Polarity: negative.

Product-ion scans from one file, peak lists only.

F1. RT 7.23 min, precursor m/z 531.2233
strong (>30%): 531.2225

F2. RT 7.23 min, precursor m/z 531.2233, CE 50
strong (>30%): 471.1992 59.0125

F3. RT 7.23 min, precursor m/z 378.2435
strong (>30%): 378.2434

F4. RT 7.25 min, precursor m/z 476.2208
strong (>30%): 476.2203

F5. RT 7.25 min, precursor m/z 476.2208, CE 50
strong (>30%): 476.2206
medium (5-30%): 78.9590
weak (<5%): 152.9946 171.0049

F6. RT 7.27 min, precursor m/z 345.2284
strong (>30%): 345.2279

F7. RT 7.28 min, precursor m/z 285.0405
strong (>30%): 285.0404

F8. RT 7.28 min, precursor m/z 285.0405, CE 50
strong (>30%): 285.0406
medium (5-30%): 133.0293

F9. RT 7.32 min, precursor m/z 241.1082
strong (>30%): 241.1082

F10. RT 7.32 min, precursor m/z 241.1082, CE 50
strong (>30%): 197.1183
medium (5-30%): 241.1075 179.1103

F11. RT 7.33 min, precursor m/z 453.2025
strong (>30%): 453.2020

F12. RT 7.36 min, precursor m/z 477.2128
strong (>30%): 359.1497
medium (5-30%): 360.1534

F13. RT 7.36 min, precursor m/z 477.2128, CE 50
strong (>30%): 477.2122
weak (<5%): 459.2022

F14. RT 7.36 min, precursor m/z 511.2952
strong (>30%): 511.2950

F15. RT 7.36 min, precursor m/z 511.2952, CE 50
strong (>30%): 511.2966
medium (5-30%): 119.0501

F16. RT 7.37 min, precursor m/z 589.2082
strong (>30%): 589.2086

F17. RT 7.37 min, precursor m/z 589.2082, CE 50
strong (>30%): 589.2095
weak (<5%): 93.0338 452.1594 495.1688 293.0926 279.1148 173.0751 496.1705

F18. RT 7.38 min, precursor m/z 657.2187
strong (>30%): 657.2191

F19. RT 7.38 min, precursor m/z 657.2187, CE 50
strong (>30%): 657.2178
medium (5-30%): 207.0674
weak (<5%): 223.0595 405.1209

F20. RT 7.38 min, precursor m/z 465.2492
strong (>30%): 465.2484

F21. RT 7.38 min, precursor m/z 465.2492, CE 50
strong (>30%): 465.2489
weak (<5%): 59.0137

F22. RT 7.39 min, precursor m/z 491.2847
strong (>30%): 491.2850

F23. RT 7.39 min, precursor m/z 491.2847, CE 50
strong (>30%): 491.2860
weak (<5%): 211.1333 59.0131

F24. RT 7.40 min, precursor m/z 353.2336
strong (>30%): 353.2330

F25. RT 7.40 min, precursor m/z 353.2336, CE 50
strong (>30%): 353.2326

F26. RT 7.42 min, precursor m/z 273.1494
strong (>30%): 273.1490

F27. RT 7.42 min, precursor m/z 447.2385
strong (>30%): 447.2380
weak (<5%): 445.2438

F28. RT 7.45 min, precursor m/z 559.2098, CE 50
strong (>30%): 559.2075
medium (5-30%): 366.1348 409.1405 149.0599 134.0373
weak (<5%): 391.1246

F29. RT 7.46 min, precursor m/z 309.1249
strong (>30%): 309.1249

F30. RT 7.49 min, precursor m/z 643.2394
strong (>30%): 643.2396

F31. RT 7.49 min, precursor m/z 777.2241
strong (>30%): 777.2254

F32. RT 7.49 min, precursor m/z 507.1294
strong (>30%): 260.0241
medium (5-30%): 261.0277
weak (<5%): 262.0214

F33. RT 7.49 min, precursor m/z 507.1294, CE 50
strong (>30%): 507.1297
medium (5-30%): 492.1071 446.0669
weak (<5%): 447.0665

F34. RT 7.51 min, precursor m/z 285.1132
strong (>30%): 285.1131

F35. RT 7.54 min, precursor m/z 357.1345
strong (>30%): 357.1335

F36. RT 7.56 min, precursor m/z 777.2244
strong (>30%): 777.2225

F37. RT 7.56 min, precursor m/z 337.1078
strong (>30%): 337.1075
weak (<5%): 336.1039

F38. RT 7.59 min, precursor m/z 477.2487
strong (>30%): 401.1249 402.1303
medium (5-30%): 403.1356

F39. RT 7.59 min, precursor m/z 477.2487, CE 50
strong (>30%): 477.2481
weak (<5%): 101.0239

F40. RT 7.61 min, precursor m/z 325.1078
strong (>30%): 325.1087

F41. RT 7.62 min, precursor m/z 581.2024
strong (>30%): 559.2086

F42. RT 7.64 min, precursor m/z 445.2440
strong (>30%): 445.2431

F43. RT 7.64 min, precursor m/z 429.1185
strong (>30%): 429.1227
medium (5-30%): 425.1323
weak (<5%): 421.1362 427.1276

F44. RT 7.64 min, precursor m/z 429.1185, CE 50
strong (>30%): 429.1193 414.0951
medium (5-30%): 295.0192 415.1053

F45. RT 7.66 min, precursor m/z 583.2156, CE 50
strong (>30%): 368.1197 165.0570 534.1868 367.1191 195.0676 552.1957 166.0609 355.1167 150.0326
medium (5-30%): 369.1248 196.0723 356.1253 355.1265 535.1839 326.0730 581.2089 535.1967 321.0779 553.2007 356.1183 167.0609 151.0341

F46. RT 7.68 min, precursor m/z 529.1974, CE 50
strong (>30%): 499.1862
medium (5-30%): 500.1903 511.1873
weak (<5%): 148.0538

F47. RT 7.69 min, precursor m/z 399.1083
strong (>30%): 399.1091

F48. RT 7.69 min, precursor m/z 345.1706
strong (>30%): 345.1709

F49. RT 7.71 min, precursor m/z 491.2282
strong (>30%): 491.2271

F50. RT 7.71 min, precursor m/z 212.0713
strong (>30%): 212.0715

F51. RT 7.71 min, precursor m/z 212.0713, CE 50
strong (>30%): 212.0720 134.0246

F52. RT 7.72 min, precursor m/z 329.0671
strong (>30%): 329.0667
weak (<5%): 327.0634

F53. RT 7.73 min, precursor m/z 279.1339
strong (>30%): 279.1346

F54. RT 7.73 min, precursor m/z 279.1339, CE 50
strong (>30%): 159.0927
medium (5-30%): 136.0405 93.0341 160.0963 92.0262
weak (<5%): 41.9980 148.0406

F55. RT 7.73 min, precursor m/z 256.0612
strong (>30%): 256.0612

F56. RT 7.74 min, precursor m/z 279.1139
strong (>30%): 279.1140

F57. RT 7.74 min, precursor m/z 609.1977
strong (>30%): 279.1140
medium (5-30%): 280.1170

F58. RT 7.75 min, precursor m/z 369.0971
strong (>30%): 369.0988

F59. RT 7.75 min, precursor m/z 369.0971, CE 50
strong (>30%): 281.0464 369.1021 354.0692 355.0757 325.1079 354.0795
medium (5-30%): 192.0421 324.0612

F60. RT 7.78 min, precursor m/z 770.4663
strong (>30%): 770.4647

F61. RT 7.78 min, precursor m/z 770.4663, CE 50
strong (>30%): 770.4677
medium (5-30%): 442.3038 740.4513 284.1637 710.4373 710.4597 454.3051 741.4693 385.2858
weak (<5%): 229.1936 711.4532 712.4547 741.4480 752.4409 397.2813 454.2667 325.2003 722.4409 443.3073 559.2012 298.2144 395.2276

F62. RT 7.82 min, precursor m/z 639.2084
strong (>30%): 285.1864
medium (5-30%): 286.1888
weak (<5%): 289.1808 287.1922

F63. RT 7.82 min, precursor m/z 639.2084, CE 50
strong (>30%): 443.1350 639.2096
medium (5-30%): 444.1387 193.0500 165.0562
weak (<5%): 195.0660 134.0371 591.1865
